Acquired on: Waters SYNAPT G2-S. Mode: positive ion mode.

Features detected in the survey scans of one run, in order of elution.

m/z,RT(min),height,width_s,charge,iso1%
119.087,8.28,2.5e2,5,-,-
179.109,8.28,6.0e2,4,-,-
284.241,8.31,4.5e2,4,-,-
141.960,8.31,4.1e2,5,-,-
118.066,8.31,2.8e2,4,-,-
284.299,8.31,2.4e2,6,-,-
293.115,8.31,2.4e2,4,-,-
413.273,8.32,3.3e2,11,-,-
302.083,8.32,3.6e2,3,-,-
400.276,8.33,5.6e2,4,1,41
900.317,8.33,3.9e2,2,-,-
180.083,8.33,3.6e2,4,-,-
281.104,8.34,2.9e2,3,-,-
269.103,8.34,2.9e2,2,-,-
200.147,8.34,3.7e2,5,-,-
162.093,8.35,2.6e2,9,-,-
251.021,8.36,3.9e2,2,-,-
149.026,8.36,3.2e2,2,-,-
317.054,8.36,2.8e2,7,-,-
138.046,8.36,2.6e2,2,-,-
162.101,8.37,3.2e2,4,-,-
89.071,8.39,2.5e2,5,-,-
192.160,8.39,2.7e2,2,-,-
302.083,8.41,2.8e2,8,-,-
281.103,8.42,3.2e2,2,-,-
192.162,8.42,3.3e2,5,-,-
295.052,8.42,2.7e2,3,-,-
293.112,8.43,2.9e2,6,-,-
150.064,8.43,5.5e2,3,-,-
271.155,8.45,6.2e2,4,-,-
366.147,8.45,2.5e2,5,-,-
195.915,8.46,4.3e2,6,-,-
199.183,8.46,4.3e2,1,-,-
200.148,8.47,4.2e2,5,-,-
118.066,8.47,3.7e2,5,-,-
156.044,8.48,2.7e2,3,-,-
274.174,8.48,2.6e2,5,-,-
122.965,8.48,2.6e2,3,-,-
138.045,8.48,4.4e2,4,-,-
271.158,8.48,4.0e2,2,-,-
